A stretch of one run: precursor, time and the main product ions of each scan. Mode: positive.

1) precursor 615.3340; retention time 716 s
mzs <- c(222.138, 231.060, 247.058, 289.183, 371.249, 407.143, 415.249, 448.315, 490.396, 579.463)
intensities <- c(16, 18, 100, 17, 20, 17, 18, 23, 17, 17)

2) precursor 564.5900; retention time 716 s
mzs <- c(100.118, 132.112, 195.103, 209.135, 222.162, 277.233, 392.321, 441.792, 491.337, 547.379)
intensities <- c(53, 50, 49, 58, 57, 99, 90, 57, 51, 100)

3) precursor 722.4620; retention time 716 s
mzs <- c(123.039, 403.037, 489.210, 519.131, 523.142, 582.239, 582.350, 659.401, 679.528, 722.472)
intensities <- c(5, 8, 6, 11, 6, 9, 6, 5, 14, 100)

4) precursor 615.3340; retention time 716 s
mzs <- c(133.088, 175.131, 247.053, 376.172, 389.242, 433.345, 449.746, 508.692, 538.333, 569.395)
intensities <- c(49, 54, 55, 95, 42, 100, 45, 60, 54, 49)

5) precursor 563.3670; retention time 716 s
mzs <- c(205.165, 237.124, 354.352, 429.142, 433.387, 489.391, 501.285, 504.402, 523.136, 563.371)
intensities <- c(13, 14, 8, 8, 12, 11, 10, 10, 10, 100)

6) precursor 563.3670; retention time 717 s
mzs <- c(158.963, 193.082, 337.229, 394.339, 441.807, 517.333, 523.287, 544.302, 546.350, 547.632)
intensities <- c(40, 100, 51, 40, 86, 58, 47, 41, 56, 47)

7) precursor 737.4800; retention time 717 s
mzs <- c(151.145, 277.206, 465.895, 523.423, 537.356, 553.179, 592.691, 621.886, 695.946, 737.484)
intensities <- c(7, 8, 12, 7, 7, 7, 8, 7, 6, 100)

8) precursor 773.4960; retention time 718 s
mzs <- c(216.931, 219.036, 320.232, 491.993, 522.279, 531.385, 569.394, 632.574, 756.524, 764.047)
intensities <- c(43, 65, 89, 100, 43, 63, 43, 83, 72, 57)

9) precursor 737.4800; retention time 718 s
mzs <- c(145.103, 185.072, 375.296, 458.934, 479.263, 545.457, 676.348, 695.903, 710.389, 737.484)
intensities <- c(6, 8, 16, 6, 9, 10, 7, 12, 16, 100)

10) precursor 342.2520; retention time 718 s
mzs <- c(95.091, 157.104, 200.087, 217.152, 227.144, 260.194, 260.204, 261.205, 261.218, 301.069)
intensities <- c(21, 21, 43, 18, 15, 88, 100, 36, 17, 45)

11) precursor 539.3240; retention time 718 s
mzs <- c(109.101, 132.048, 153.091, 170.967, 201.056, 261.203, 268.147, 308.146, 349.325, 402.242)
intensities <- c(44, 61, 44, 46, 100, 44, 46, 46, 48, 46)

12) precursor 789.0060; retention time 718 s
mzs <- c(115.118, 178.124, 265.108, 273.055, 365.157, 589.302, 704.430, 716.603, 726.177, 772.460)
intensities <- c(48, 40, 38, 38, 60, 41, 48, 41, 43, 100)

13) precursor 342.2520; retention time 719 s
mzs <- c(87.047, 117.071, 214.880, 240.191, 260.201, 261.167, 296.166, 301.081, 302.093, 315.240)
intensities <- c(64, 64, 52, 59, 100, 64, 55, 87, 66, 55)

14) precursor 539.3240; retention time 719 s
mzs <- c(123.124, 133.080, 231.163, 237.079, 260.848, 327.211, 365.271, 481.292, 498.331, 511.282)
intensities <- c(67, 43, 55, 34, 33, 100, 27, 43, 45, 39)

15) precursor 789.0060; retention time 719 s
mzs <- c(115.109, 187.089, 215.103, 359.200, 431.190, 535.746, 550.268, 584.738, 589.416, 749.008)
intensities <- c(32, 22, 41, 22, 37, 23, 25, 100, 28, 28)

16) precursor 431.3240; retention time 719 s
mzs <- c(59.052, 174.137, 241.170, 348.291, 357.177, 383.749, 390.309, 391.225, 391.253, 391.285)
intensities <- c(38, 27, 80, 33, 27, 55, 31, 51, 100, 91)

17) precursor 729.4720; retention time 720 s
mzs <- c(145.035, 177.120, 264.939, 301.084, 306.114, 375.271, 557.420, 614.403, 699.272, 729.465)
intensities <- c(9, 10, 7, 9, 6, 6, 8, 8, 9, 100)

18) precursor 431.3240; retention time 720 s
mzs <- c(123.086, 158.962, 203.059, 247.181, 348.301, 371.818, 385.239, 387.193, 390.298, 391.329)
intensities <- c(63, 64, 49, 52, 52, 56, 48, 47, 100, 53)

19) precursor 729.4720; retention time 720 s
mzs <- c(208.099, 229.154, 405.224, 635.321, 670.499, 687.898, 688.310, 692.943, 712.536, 729.475)
intensities <- c(3, 3, 4, 5, 4, 3, 6, 5, 4, 100)

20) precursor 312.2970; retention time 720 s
mzs <- c(88.082, 100.974, 102.092, 123.116, 155.002, 187.151, 199.141, 228.234, 229.235, 255.109)
intensities <- c(16, 18, 15, 12, 10, 11, 19, 100, 13, 12)

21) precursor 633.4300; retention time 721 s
mzs <- c(161.138, 316.299, 317.252, 335.006, 343.235, 375.331, 398.852, 515.393, 545.440, 615.520)
intensities <- c(32, 30, 39, 41, 38, 41, 34, 100, 34, 37)

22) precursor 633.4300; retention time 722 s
mzs <- c(153.095, 165.163, 257.967, 335.289, 347.164, 403.748, 405.342, 421.295, 594.330, 633.425)
intensities <- c(25, 20, 24, 25, 22, 26, 26, 20, 24, 100)

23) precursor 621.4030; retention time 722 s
mzs <- c(117.093, 173.073, 188.054, 249.085, 348.846, 431.244, 435.133, 459.367, 463.345, 581.254)
intensities <- c(65, 67, 88, 53, 71, 82, 76, 100, 100, 84)

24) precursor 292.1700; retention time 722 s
mzs <- c(109.103, 220.189, 221.113, 234.138, 235.131, 236.118, 250.151, 263.166, 277.095, 288.703)
intensities <- c(69, 37, 51, 65, 70, 40, 49, 40, 63, 100)

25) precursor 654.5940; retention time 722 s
mzs <- c(270.205, 270.269, 283.261, 297.274, 297.284, 311.292, 459.259, 534.245, 561.379, 654.597)
intensities <- c(14, 11, 32, 12, 13, 12, 14, 12, 17, 100)

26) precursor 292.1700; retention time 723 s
mzs <- c(83.090, 207.107, 222.133, 235.136, 237.145, 248.061, 249.154, 250.159, 277.092, 278.098)
intensities <- c(39, 52, 94, 65, 44, 45, 73, 38, 71, 100)

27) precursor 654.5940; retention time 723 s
mzs <- c(81.070, 206.906, 269.258, 275.106, 297.284, 384.190, 401.193, 408.372, 540.850, 643.216)
intensities <- c(63, 50, 96, 49, 100, 70, 59, 52, 57, 49)

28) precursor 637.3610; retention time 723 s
mzs <- c(264.176, 300.305, 377.286, 391.305, 394.226, 432.040, 462.697, 463.295, 605.445, 618.463)
intensities <- c(58, 82, 58, 72, 91, 61, 60, 63, 58, 100)

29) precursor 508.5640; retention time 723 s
mzs <- c(121.102, 203.059, 223.101, 225.150, 231.110, 307.258, 328.149, 402.987, 427.221, 463.091)
intensities <- c(52, 56, 59, 70, 52, 54, 100, 61, 72, 100)

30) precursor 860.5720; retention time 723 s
mzs <- c(173.097, 233.163, 362.315, 477.254, 529.314, 531.356, 581.439, 657.433, 774.695, 788.468)
intensities <- c(60, 57, 66, 71, 66, 66, 97, 54, 100, 69)

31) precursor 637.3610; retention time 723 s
mzs <- c(115.084, 149.090, 176.027, 265.118, 353.366, 387.210, 457.178, 533.388, 581.377, 592.312)
intensities <- c(67, 69, 75, 75, 71, 67, 100, 71, 79, 62)

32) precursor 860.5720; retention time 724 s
mzs <- c(324.890, 375.676, 520.319, 531.259, 563.854, 582.415, 701.093, 753.043, 815.925, 826.942)
intensities <- c(58, 66, 100, 66, 63, 95, 68, 92, 76, 68)

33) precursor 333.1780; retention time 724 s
mzs <- c(105.073, 131.092, 237.121, 240.050, 264.148, 264.169, 272.117, 291.218, 292.153, 317.999)
intensities <- c(62, 85, 73, 75, 68, 100, 68, 80, 70, 73)

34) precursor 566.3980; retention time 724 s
mzs <- c(107.041, 161.141, 177.113, 193.130, 268.274, 269.288, 327.165, 375.288, 444.797, 566.397)
intensities <- c(41, 84, 47, 47, 59, 100, 41, 44, 53, 58)

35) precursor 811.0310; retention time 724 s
mzs <- c(232.903, 521.050, 608.221, 627.554, 754.383, 755.609, 765.053, 783.028, 795.899, 811.023)
intensities <- c(9, 13, 11, 12, 12, 12, 18, 17, 10, 100)

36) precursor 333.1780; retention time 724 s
mzs <- c(69.069, 97.101, 135.119, 157.036, 183.127, 235.134, 264.187, 277.164, 277.197, 293.000)
intensities <- c(85, 56, 44, 43, 100, 54, 46, 63, 46, 52)

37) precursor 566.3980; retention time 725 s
mzs <- c(135.043, 327.159, 328.147, 329.824, 443.809, 518.383, 520.297, 523.343, 544.331, 544.668)
intensities <- c(39, 100, 44, 41, 57, 76, 52, 65, 41, 41)

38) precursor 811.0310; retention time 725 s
mzs <- c(302.138, 461.317, 515.315, 572.846, 574.602, 707.731, 709.269, 738.369, 757.410, 811.020)
intensities <- c(7, 7, 7, 10, 7, 6, 8, 10, 8, 100)

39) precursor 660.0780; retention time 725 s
mzs <- c(147.001, 293.148, 309.286, 371.255, 490.373, 493.435, 541.414, 603.393, 624.514, 660.088)
intensities <- c(7, 7, 12, 24, 9, 9, 8, 12, 9, 100)

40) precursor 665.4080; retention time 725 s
mzs <- c(108.082, 353.120, 353.204, 525.487, 541.216, 563.321, 619.402, 628.269, 635.169, 662.854)
intensities <- c(66, 82, 68, 87, 68, 100, 76, 79, 97, 68)

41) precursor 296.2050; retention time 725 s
mzs <- c(68.997, 69.076, 95.094, 97.063, 116.050, 134.096, 162.117, 167.097, 210.141, 224.153)
intensities <- c(38, 60, 45, 78, 42, 100, 41, 63, 60, 78)

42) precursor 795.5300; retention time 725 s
mzs <- c(355.290, 423.108, 435.256, 551.412, 663.282, 695.415, 735.358, 760.226, 766.514, 795.521)
intensities <- c(31, 14, 14, 13, 16, 14, 14, 23, 20, 100)

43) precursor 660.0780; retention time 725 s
mzs <- c(175.142, 227.126, 297.183, 304.231, 459.372, 491.368, 492.266, 589.456, 625.438, 660.086)
intensities <- c(9, 9, 7, 8, 15, 8, 9, 11, 15, 100)

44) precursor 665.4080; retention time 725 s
mzs <- c(140.074, 183.069, 281.855, 374.281, 409.695, 524.480, 559.621, 624.358, 629.517, 665.414)
intensities <- c(7, 7, 10, 8, 8, 8, 9, 11, 7, 100)

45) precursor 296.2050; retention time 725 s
mzs <- c(116.111, 126.143, 134.098, 145.103, 166.070, 209.123, 210.128, 224.145, 256.275, 296.204)
intensities <- c(28, 26, 31, 24, 27, 28, 49, 38, 37, 100)

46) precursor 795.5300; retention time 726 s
mzs <- c(107.089, 206.046, 232.986, 252.901, 345.030, 613.536, 653.003, 666.431, 735.598, 782.244)
intensities <- c(76, 57, 49, 67, 53, 59, 57, 74, 100, 59)

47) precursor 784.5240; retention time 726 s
mzs <- c(403.251, 507.376, 573.186, 588.601, 592.971, 608.465, 627.285, 695.365, 778.333, 784.530)
intensities <- c(3, 5, 4, 5, 4, 4, 3, 4, 5, 100)

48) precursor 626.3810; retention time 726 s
mzs <- c(157.107, 201.048, 212.079, 425.130, 554.319, 559.322, 563.385, 586.279, 608.793, 626.382)
intensities <- c(26, 38, 37, 37, 25, 30, 43, 32, 26, 100)

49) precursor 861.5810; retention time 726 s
mzs <- c(89.066, 163.988, 177.162, 260.020, 607.047, 661.370, 707.987, 773.453, 793.303, 861.580)
intensities <- c(10, 10, 7, 5, 5, 8, 16, 6, 6, 100)

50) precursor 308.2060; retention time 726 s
mzs <- c(93.024, 98.988, 151.077, 186.191, 208.082, 208.133, 210.118, 211.141, 267.178, 278.205)
intensities <- c(38, 89, 38, 42, 38, 41, 100, 67, 77, 45)

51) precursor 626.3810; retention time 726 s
mzs <- c(113.089, 207.061, 287.156, 427.312, 497.205, 545.489, 547.354, 585.427, 589.163, 608.397)
intensities <- c(39, 39, 41, 45, 53, 100, 41, 55, 42, 44)

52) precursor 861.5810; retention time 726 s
mzs <- c(194.157, 206.147, 283.228, 360.230, 523.000, 535.132, 685.377, 749.601, 776.145, 848.185)
intensities <- c(79, 100, 82, 71, 74, 76, 91, 85, 74, 71)

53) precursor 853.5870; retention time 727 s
mzs <- c(410.183, 425.143, 443.214, 460.271, 528.244, 609.402, 689.470, 708.961, 808.834, 853.588)
intensities <- c(4, 6, 4, 5, 4, 4, 11, 4, 5, 100)

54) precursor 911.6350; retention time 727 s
mzs <- c(207.056, 414.188, 513.264, 636.748, 640.997, 683.296, 753.565, 758.438, 760.185, 911.637)
intensities <- c(4, 4, 4, 4, 8, 7, 4, 4, 4, 100)

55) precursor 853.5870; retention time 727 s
mzs <- c(189.098, 323.223, 337.188, 341.056, 479.287, 523.348, 710.403, 813.986, 821.653, 853.591)
intensities <- c(7, 5, 6, 4, 8, 4, 5, 5, 8, 100)

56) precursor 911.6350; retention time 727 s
mzs <- c(221.226, 259.095, 315.248, 349.110, 608.345, 777.296, 808.643, 852.582, 877.440, 911.637)
intensities <- c(17, 19, 15, 13, 21, 18, 26, 13, 19, 100)

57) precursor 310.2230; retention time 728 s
mzs <- c(71.089, 96.093, 121.108, 123.079, 173.097, 196.142, 200.147, 226.164, 276.232, 292.174)
intensities <- c(50, 40, 48, 40, 41, 79, 41, 52, 100, 50)

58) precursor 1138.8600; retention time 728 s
mzs <- c(115.076, 231.163, 681.492, 764.026, 924.062, 930.695, 955.970, 1110.721, 1122.802, 1138.869)
intensities <- c(20, 17, 20, 59, 18, 21, 24, 22, 21, 100)

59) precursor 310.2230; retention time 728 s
mzs <- c(96.093, 98.991, 155.099, 157.104, 157.139, 169.108, 185.126, 253.188, 266.108, 268.306)
intensities <- c(54, 52, 62, 54, 60, 77, 58, 65, 65, 100)

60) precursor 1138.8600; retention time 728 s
mzs <- c(349.250, 407.311, 466.342, 580.112, 667.134, 695.447, 1056.938, 1058.052, 1093.073, 1122.846)
intensities <- c(71, 50, 38, 47, 42, 44, 100, 52, 45, 41)

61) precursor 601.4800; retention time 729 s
mzs <- c(133.096, 173.110, 241.032, 264.104, 264.168, 264.182, 313.206, 336.275, 391.186, 517.396)
intensities <- c(35, 42, 30, 53, 100, 37, 40, 36, 33, 30)

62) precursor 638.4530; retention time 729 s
mzs <- c(83.081, 99.921, 275.205, 276.181, 292.182, 329.163, 355.253, 387.219, 429.284, 439.237)
intensities <- c(69, 86, 100, 100, 83, 67, 100, 67, 78, 89)

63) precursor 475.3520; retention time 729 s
mzs <- c(191.119, 316.162, 367.278, 387.360, 395.254, 417.322, 435.283, 457.359, 457.382, 472.216)
intensities <- c(34, 20, 26, 66, 22, 46, 41, 100, 98, 23)

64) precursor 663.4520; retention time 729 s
mzs <- c(205.141, 255.163, 319.058, 435.348, 511.239, 523.463, 523.482, 600.599, 603.415, 603.524)
intensities <- c(33, 49, 41, 46, 37, 95, 100, 45, 46, 44)

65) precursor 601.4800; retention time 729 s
mzs <- c(112.982, 131.081, 134.088, 299.184, 304.166, 319.105, 342.017, 431.282, 467.199, 541.476)
intensities <- c(35, 49, 40, 30, 33, 30, 100, 36, 35, 31)

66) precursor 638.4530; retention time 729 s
mzs <- c(123.049, 133.089, 177.123, 259.100, 273.229, 292.681, 403.191, 417.255, 506.419, 595.485)
intensities <- c(57, 60, 48, 56, 52, 52, 87, 100, 56, 73)

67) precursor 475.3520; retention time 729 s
mzs <- c(126.049, 387.367, 434.240, 434.264, 434.286, 435.269, 435.288, 436.267, 457.366, 475.355)
intensities <- c(12, 26, 13, 24, 20, 30, 23, 31, 24, 100)

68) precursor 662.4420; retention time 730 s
mzs <- c(107.090, 340.187, 473.380, 547.319, 551.344, 583.387, 603.423, 628.920, 629.387, 629.412)
intensities <- c(57, 43, 46, 49, 54, 100, 45, 61, 54, 47)

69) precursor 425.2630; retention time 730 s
mzs <- c(135.082, 306.238, 311.297, 324.181, 365.353, 384.216, 384.244, 385.241, 385.259, 385.320)
intensities <- c(32, 29, 32, 44, 46, 40, 28, 100, 46, 74)

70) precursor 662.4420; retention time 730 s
mzs <- c(160.143, 213.130, 282.846, 319.220, 444.055, 458.358, 574.439, 628.414, 628.914, 662.451)
intensities <- c(49, 50, 57, 75, 50, 53, 66, 81, 92, 100)

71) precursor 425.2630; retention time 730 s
mzs <- c(107.088, 296.110, 343.159, 365.205, 383.194, 384.228, 385.187, 385.258, 407.411, 425.261)
intensities <- c(30, 40, 30, 42, 30, 90, 33, 100, 61, 31)

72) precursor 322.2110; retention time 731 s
mzs <- c(84.014, 107.047, 155.090, 199.016, 210.111, 237.158, 240.994, 251.177, 278.193, 281.070)
intensities <- c(84, 59, 61, 67, 100, 92, 88, 51, 57, 55)

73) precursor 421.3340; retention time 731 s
mzs <- c(112.121, 180.001, 240.184, 317.864, 339.281, 339.292, 363.239, 380.301, 390.140, 419.310)
intensities <- c(33, 33, 66, 48, 100, 76, 31, 52, 73, 33)

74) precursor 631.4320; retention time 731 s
mzs <- c(124.122, 197.084, 476.670, 495.971, 519.399, 571.425, 590.366, 591.348, 613.627, 622.876)
intensities <- c(47, 59, 52, 73, 52, 45, 47, 100, 64, 52)

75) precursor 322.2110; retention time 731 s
mzs <- c(69.072, 121.067, 147.043, 147.081, 183.118, 207.110, 226.107, 263.132, 281.048, 281.057)
intensities <- c(54, 59, 44, 60, 54, 43, 100, 41, 62, 48)

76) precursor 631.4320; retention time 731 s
mzs <- c(233.184, 257.236, 263.202, 279.195, 319.304, 326.785, 389.248, 571.348, 576.335, 631.433)
intensities <- c(35, 18, 15, 15, 22, 14, 14, 19, 15, 100)

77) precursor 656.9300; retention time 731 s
mzs <- c(57.072, 133.085, 263.229, 278.181, 425.237, 433.934, 434.033, 583.395, 605.619, 656.937)
intensities <- c(3, 9, 4, 5, 6, 5, 5, 6, 3, 100)

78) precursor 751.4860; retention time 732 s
mzs <- c(154.121, 219.186, 269.051, 369.205, 370.170, 621.471, 631.813, 715.016, 722.961, 751.493)
intensities <- c(6, 6, 5, 5, 5, 5, 5, 5, 5, 100)

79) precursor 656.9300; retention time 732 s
mzs <- c(133.086, 195.149, 215.146, 275.127, 327.035, 367.308, 418.257, 594.445, 616.211, 656.937)
intensities <- c(4, 5, 2, 3, 3, 4, 4, 3, 2, 100)

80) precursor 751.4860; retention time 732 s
mzs <- c(234.085, 255.243, 385.123, 508.319, 571.163, 582.891, 651.425, 712.039, 734.254, 751.491)
intensities <- c(9, 11, 9, 8, 8, 14, 15, 9, 14, 100)

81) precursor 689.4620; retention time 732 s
mzs <- c(117.091, 281.093, 292.227, 311.180, 407.972, 524.426, 549.477, 549.501, 629.585, 689.458)
intensities <- c(33, 29, 22, 21, 33, 27, 52, 25, 25, 100)

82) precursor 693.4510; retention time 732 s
mzs <- c(115.078, 174.124, 251.211, 307.166, 309.279, 311.291, 451.084, 650.436, 673.482, 693.442)
intensities <- c(41, 30, 40, 40, 30, 100, 36, 47, 38, 88)

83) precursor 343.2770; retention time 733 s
mzs <- c(115.055, 116.049, 127.065, 133.080, 141.074, 233.150, 245.103, 285.171, 302.088, 326.262)
intensities <- c(97, 79, 100, 76, 85, 79, 76, 82, 76, 100)

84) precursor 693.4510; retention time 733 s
mzs <- c(181.132, 203.144, 232.170, 295.245, 311.285, 311.300, 361.239, 568.281, 674.698, 693.443)
intensities <- c(15, 14, 22, 27, 23, 40, 18, 15, 15, 100)

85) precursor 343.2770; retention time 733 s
mzs <- c(89.058, 107.093, 176.045, 231.176, 272.238, 300.197, 315.361, 325.215, 326.285, 328.195)
intensities <- c(28, 62, 34, 47, 32, 28, 47, 32, 100, 35)

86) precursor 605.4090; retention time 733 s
mzs <- c(135.079, 249.130, 320.281, 323.745, 391.320, 475.384, 529.417, 546.359, 546.382, 589.408)
intensities <- c(46, 46, 85, 84, 100, 57, 77, 48, 62, 54)

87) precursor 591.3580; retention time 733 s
mzs <- c(129.061, 167.021, 354.313, 397.281, 477.423, 503.442, 528.411, 562.379, 574.529, 591.349)
intensities <- c(51, 30, 39, 27, 31, 35, 52, 27, 29, 100)

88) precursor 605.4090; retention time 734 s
mzs <- c(322.175, 351.221, 403.037, 435.071, 547.911, 564.149, 582.367, 588.328, 589.133, 605.416)
intensities <- c(9, 4, 4, 6, 5, 4, 5, 4, 6, 100)

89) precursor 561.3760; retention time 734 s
mzs <- c(150.054, 226.953, 272.106, 279.194, 284.302, 419.341, 471.198, 501.410, 543.451, 555.693)
intensities <- c(57, 31, 40, 36, 31, 58, 100, 100, 42, 65)

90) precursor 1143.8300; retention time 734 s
mzs <- c(795.081, 832.455, 851.702, 909.048, 1000.179, 1035.544, 1041.642, 1080.737, 1110.291, 1143.832)
intensities <- c(16, 13, 19, 16, 14, 13, 18, 16, 15, 100)

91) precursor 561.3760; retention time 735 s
mzs <- c(108.091, 111.048, 173.084, 173.125, 255.105, 278.208, 315.232, 439.809, 521.340, 561.370)
intensities <- c(44, 39, 23, 60, 23, 54, 22, 38, 23, 100)

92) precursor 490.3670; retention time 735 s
mzs <- c(69.076, 113.061, 218.102, 369.310, 428.409, 429.410, 450.309, 456.346, 472.393, 473.413)
intensities <- c(36, 23, 54, 100, 32, 29, 44, 23, 31, 25)

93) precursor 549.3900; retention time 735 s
mzs <- c(233.162, 239.236, 251.162, 261.221, 305.237, 419.287, 449.359, 464.897, 467.191, 489.406)
intensities <- c(64, 53, 74, 47, 47, 78, 100, 52, 76, 84)

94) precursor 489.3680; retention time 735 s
mzs <- c(359.318, 362.242, 401.374, 402.383, 427.391, 428.390, 429.347, 457.897, 471.384, 473.250)
intensities <- c(24, 18, 58, 58, 24, 45, 16, 24, 100, 18)

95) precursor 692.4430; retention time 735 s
mzs <- c(99.066, 166.133, 177.120, 178.131, 304.200, 431.401, 462.941, 467.316, 605.291, 628.860)
intensities <- c(35, 100, 39, 38, 39, 59, 35, 48, 43, 41)

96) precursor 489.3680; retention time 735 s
mzs <- c(248.174, 316.275, 333.187, 373.233, 401.381, 431.361, 449.211, 449.280, 471.363, 471.379)
intensities <- c(39, 64, 40, 49, 60, 39, 49, 58, 45, 100)

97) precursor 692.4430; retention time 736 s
mzs <- c(138.071, 174.129, 233.182, 416.747, 471.251, 476.273, 505.376, 506.185, 545.498, 692.448)
intensities <- c(20, 26, 20, 13, 17, 16, 14, 13, 16, 100)

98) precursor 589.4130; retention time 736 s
mzs <- c(117.082, 195.068, 203.140, 323.224, 405.379, 443.358, 451.742, 529.411, 572.362, 584.200)
intensities <- c(57, 60, 59, 57, 55, 89, 100, 57, 55, 70)

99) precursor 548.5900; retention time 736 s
mzs <- c(284.208, 291.055, 292.253, 329.068, 448.359, 470.339, 471.190, 489.417, 531.409, 531.455)
intensities <- c(24, 27, 24, 21, 66, 42, 25, 100, 22, 25)

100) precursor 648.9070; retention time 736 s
mzs <- c(353.240, 393.281, 433.377, 534.440, 566.439, 602.326, 608.397, 612.437, 625.482, 627.094)
intensities <- c(25, 19, 17, 26, 18, 19, 25, 29, 19, 100)

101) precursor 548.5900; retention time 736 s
mzs <- c(111.081, 153.058, 203.063, 291.129, 317.044, 347.226, 430.291, 435.397, 468.300, 489.171)
intensities <- c(66, 100, 73, 78, 90, 76, 83, 71, 61, 81)

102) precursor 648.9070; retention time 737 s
mzs <- c(123.089, 203.066, 232.061, 268.121, 412.261, 491.397, 608.243, 612.949, 613.491, 614.305)
intensities <- c(39, 49, 41, 52, 52, 47, 100, 43, 79, 56)

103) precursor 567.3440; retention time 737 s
mzs <- c(207.139, 277.174, 277.189, 278.180, 315.185, 353.321, 464.406, 527.260, 528.319, 567.344)
intensities <- c(36, 64, 87, 40, 44, 48, 50, 30, 43, 100)

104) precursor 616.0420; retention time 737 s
mzs <- c(226.127, 249.150, 334.177, 369.064, 446.366, 563.383, 582.898, 598.349, 599.402, 616.049)
intensities <- c(21, 32, 35, 40, 29, 24, 42, 20, 26, 100)

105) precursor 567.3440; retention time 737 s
mzs <- c(85.105, 150.051, 207.918, 277.172, 277.183, 280.263, 299.040, 372.275, 454.291, 467.453)
intensities <- c(36, 26, 59, 73, 100, 30, 38, 28, 49, 37)

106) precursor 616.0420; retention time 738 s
mzs <- c(115.080, 265.183, 304.996, 334.981, 503.394, 546.424, 554.341, 576.402, 599.472, 616.050)
intensities <- c(35, 27, 59, 25, 33, 35, 33, 29, 64, 100)

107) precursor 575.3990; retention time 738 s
mzs <- c(137.051, 160.121, 195.104, 207.115, 455.354, 494.469, 516.427, 516.552, 539.337, 556.373)
intensities <- c(34, 36, 37, 66, 38, 39, 100, 34, 32, 51)

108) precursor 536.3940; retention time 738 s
mzs <- c(105.068, 171.026, 231.217, 276.711, 324.178, 397.199, 413.822, 495.356, 496.289, 518.325)
intensities <- c(100, 69, 50, 57, 98, 54, 57, 54, 61, 76)

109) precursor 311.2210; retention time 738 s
mzs <- c(135.117, 144.095, 146.071, 148.135, 149.128, 178.091, 185.041, 219.116, 240.180, 251.186)
intensities <- c(46, 65, 56, 80, 44, 44, 50, 54, 100, 44)

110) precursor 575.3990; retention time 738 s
mzs <- c(83.088, 109.066, 109.106, 151.151, 168.193, 461.349, 513.456, 534.200, 553.031, 558.358)
intensities <- c(40, 24, 26, 72, 32, 24, 44, 42, 100, 34)

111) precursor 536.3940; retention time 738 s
mzs <- c(140.035, 281.982, 309.238, 342.022, 376.317, 389.121, 399.264, 476.431, 479.275, 496.291)
intensities <- c(62, 48, 42, 55, 57, 59, 49, 74, 65, 100)

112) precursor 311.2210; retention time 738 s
mzs <- c(71.085, 88.028, 98.983, 109.030, 127.004, 130.014, 155.084, 184.972, 254.209, 293.078)
intensities <- c(100, 83, 54, 90, 88, 88, 52, 54, 56, 62)

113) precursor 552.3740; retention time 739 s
mzs <- c(154.962, 166.066, 280.100, 345.866, 352.356, 395.179, 402.277, 415.361, 421.117, 491.326)
intensities <- c(23, 23, 20, 24, 36, 30, 100, 27, 32, 23)

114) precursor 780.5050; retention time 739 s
mzs <- c(64.978, 465.315, 504.559, 584.147, 596.232, 599.079, 600.350, 731.543, 737.510, 746.496)
intensities <- c(65, 57, 55, 53, 100, 53, 61, 59, 84, 78)

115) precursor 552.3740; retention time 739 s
mzs <- c(112.968, 366.202, 408.377, 415.287, 507.331, 508.125, 511.291, 511.399, 535.519, 552.381)
intensities <- c(42, 42, 100, 67, 75, 49, 65, 57, 38, 89)

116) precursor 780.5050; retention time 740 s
mzs <- c(228.967, 397.265, 420.331, 487.427, 619.944, 622.221, 660.776, 717.461, 740.524, 780.515)
intensities <- c(9, 6, 6, 5, 6, 6, 4, 10, 5, 100)

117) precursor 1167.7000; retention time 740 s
mzs <- c(155.069, 586.336, 750.570, 884.986, 981.509, 1084.994, 1127.961, 1130.044, 1146.658, 1167.699)
intensities <- c(4, 5, 4, 6, 4, 4, 4, 5, 5, 100)

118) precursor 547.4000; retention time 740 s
mzs <- c(193.093, 375.340, 403.354, 406.312, 433.371, 447.361, 447.390, 448.380, 518.340, 547.406)
intensities <- c(13, 17, 19, 30, 23, 13, 14, 30, 15, 100)

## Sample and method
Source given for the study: cover crops
Preparation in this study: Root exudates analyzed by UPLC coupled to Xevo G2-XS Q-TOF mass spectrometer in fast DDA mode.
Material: root exudate
Dataset: CoverCrop RootExudates LCMS/MS DDA
